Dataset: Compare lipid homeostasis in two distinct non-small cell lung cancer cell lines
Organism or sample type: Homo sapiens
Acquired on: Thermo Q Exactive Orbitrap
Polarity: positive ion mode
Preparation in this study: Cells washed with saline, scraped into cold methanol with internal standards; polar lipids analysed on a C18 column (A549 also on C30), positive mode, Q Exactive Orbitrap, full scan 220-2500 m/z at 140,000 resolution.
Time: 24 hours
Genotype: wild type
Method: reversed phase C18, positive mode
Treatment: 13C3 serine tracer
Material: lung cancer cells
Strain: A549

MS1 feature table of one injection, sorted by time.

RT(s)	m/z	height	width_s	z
418	356.261	1.4e6	9	1
418	363.310	5.7e5	6	1
418	662.399	4.4e5	7	1
418	438.378	3.3e5	18	1
418	380.336	3.2e5	6	-
418	378.243	2.1e5	9	1
418	372.347	2.1e5	7	-
419	524.334	2.2e6	6	1
419	600.324	1.4e6	6	1
419	576.280	9.5e5	5	1
419	534.295	7.9e5	5	1
419	546.316	6.3e5	6	1
419	638.270	6.3e5	7	1
419	478.328	3.6e5	6	-
419	603.298	3.4e5	6	1
419	616.289	2.9e5	6	-
419	289.201	2.8e5	23	-
419	331.331	2.4e5	8	-
419	594.307	2.2e5	6	1
420	540.303	4.4e5	7	1
420	309.349	3.5e5	8	-
420	630.373	2.1e5	10	1
421	529.398	4.2e5	5	1
421	311.179	3.4e5	9	1
421	544.337	1.7e6	6	1
421	546.355	7.6e5	6	1
421	574.350	2.7e5	6	1
421	302.305	2.3e5	8	1
422	426.357	2.6e5	5	1
422	568.337	2.5e5	7	1
423	622.407	7.1e5	10	1
423	258.279	6.8e5	9	1
423	550.290	2.0e5	6	-
424	475.297	1.6e6	5	1
424	528.308	5.5e5	6	1
424	497.279	3.7e5	5	1
424	454.292	1.5e6	6	1
424	476.274	4.2e5	6	1
424	319.284	3.5e5	6	1
424	419.234	2.8e5	5	-
424	669.407	2.5e5	14	1
425	353.129	5.6e5	4	1
425	482.287	3.3e5	5	1
425	341.267	2.6e5	6	1
426	376.318	1.2e6	6	1
426	336.326	1.4e6	7	1
426	319.299	3.3e5	8	1
427	339.289	1.2e6	6	1
427	524.272	4.3e5	6	-
427	502.290	1.4e6	6	1
427	325.234	3.3e5	5	1
427	385.154	2.3e5	5	-
428	251.046	1.5e6	6	1
428	504.309	7.8e5	6	1
428	620.392	3.5e5	9	1
428	532.303	2.6e5	7	1
429	408.287	3.0e5	7	-
429	365.266	2.9e5	6	1
429	526.291	2.7e5	6	-
429	392.313	2.1e6	8	1
429	352.245	6.2e5	5	1
429	804.604	2.2e5	6	1
429	389.312	2.0e5	5	-
430	306.240	3.3e5	5	1
430	690.431	2.4e5	13	1
431	636.423	1.2e6	12	1
431	464.358	9.1e5	6	1
431	344.261	3.3e5	15	1
431	694.465	2.8e5	6	1
432	529.399	2.6e6	5	1
432	551.381	8.5e5	5	1
432	297.240	5.9e5	6	1
432	275.258	4.6e5	6	1
434	550.350	1.9e6	6	1
434	572.332	5.6e5	6	1
434	626.340	3.2e5	7	1
434	602.296	2.3e5	7	1
434	457.329	8.0e5	6	1
434	417.336	6.6e5	6	1
434	638.438	4.3e5	6	1
434	399.325	3.7e5	6	1
434	760.578	3.3e5	6	1
434	455.313	3.2e5	6	1
434	556.303	2.2e5	6	1
435	683.423	4.7e5	16	-
435	634.407	2.6e5	16	1
435	352.321	1.2e6	6	1
435	374.302	6.8e5	7	1
435	510.355	5.6e5	9	-
435	482.405	4.2e5	6	-
436	335.294	3.3e5	8	1
437	329.193	1.5e6	87	-
437	487.352	1.1e6	5	1
437	307.211	7.5e5	86	-
437	349.259	5.3e5	58	-
438	269.099	9.7e5	5	1
438	716.551	4.4e5	5	1
438	509.333	3.3e5	5	-
438	532.336	2.7e5	8	-
438	311.255	2.5e5	25	-
